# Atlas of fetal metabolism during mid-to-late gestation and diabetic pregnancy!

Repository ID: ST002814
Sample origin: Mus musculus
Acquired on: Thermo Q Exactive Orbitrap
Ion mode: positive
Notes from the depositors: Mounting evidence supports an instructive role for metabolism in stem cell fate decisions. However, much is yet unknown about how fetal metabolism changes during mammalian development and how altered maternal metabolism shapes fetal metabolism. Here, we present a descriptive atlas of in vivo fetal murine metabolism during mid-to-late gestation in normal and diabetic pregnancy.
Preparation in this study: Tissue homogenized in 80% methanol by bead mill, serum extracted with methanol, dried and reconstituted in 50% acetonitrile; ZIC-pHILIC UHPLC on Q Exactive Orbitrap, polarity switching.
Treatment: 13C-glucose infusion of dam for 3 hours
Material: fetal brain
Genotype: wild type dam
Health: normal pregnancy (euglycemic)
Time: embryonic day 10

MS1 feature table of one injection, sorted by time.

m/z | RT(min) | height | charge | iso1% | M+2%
398.0317 | 7.00 | 1.8e5 | - | - | -
219.1332 | 7.00 | 1.8e5 | - | - | -
212.1057 | 7.00 | 1.3e5 | - | - | -
383.0851 | 7.00 | 1.3e5 | - | - | -
332.0896 | 7.00 | 5.8e4 | - | - | -
385.1521 | 7.00 | 5.0e4 | - | - | -
164.0663 | 7.00 | 4.5e4 | - | - | -
248.1691 | 7.00 | 3.1e4 | - | - | -
149.1169 | 7.00 | 2.2e4 | - | - | -
187.0707 | 7.00 | 2.1e4 | - | - | -
495.1077 | 7.05 | 2.2e5 | - | - | -
523.0460 | 7.05 | 1.4e5 | - | - | -
174.0868 | 7.05 | 1.4e5 | - | - | -
343.1520 | 7.05 | 1.2e5 | - | - | -
231.1446 | 7.05 | 9.6e4 | - | - | -
469.1958 | 7.05 | 8.4e4 | - | - | -
250.1494 | 7.05 | 5.2e4 | - | - | -
114.0549 | 7.05 | 3.8e4 | - | - | -
361.0859 | 7.10 | 2.0e5 | - | - | -
258.1354 | 7.10 | 1.7e5 | - | - | -
126.0601 | 7.10 | 1.6e5 | - | - | -
126.0256 | 7.10 | 1.2e5 | - | - | -
751.0921 | 7.10 | 1.0e5 | - | - | -
71.0727 | 7.10 | 7.9e4 | - | - | -
257.7795 | 7.10 | 5.0e4 | - | - | -
301.1416 | 7.10 | 4.3e4 | - | - | -
104.1071 | 7.16 | 2.3e5 | - | - | -
283.1090 | 7.16 | 2.2e5 | - | - | -
261.6040 | 7.16 | 1.5e5 | - | - | -
98.9834 | 7.16 | 1.3e5 | - | - | -
515.2108 | 7.16 | 1.2e5 | - | - | -
192.1588 | 7.16 | 1.0e5 | - | - | -
633.1515 | 7.16 | 6.6e4 | - | - | -
518.0905 | 7.21 | 2.9e5 | - | - | -
715.1250 | 7.21 | 2.0e5 | - | - | -
127.0188 | 7.21 | 1.7e5 | - | - | -
86.0959 | 7.21 | 1.2e5 | - | - | -
508.1371 | 7.21 | 1.1e5 | - | - | -
965.1533 | 7.21 | 1.1e5 | - | - | -
131.0814 | 7.21 | 1.0e5 | - | - | -
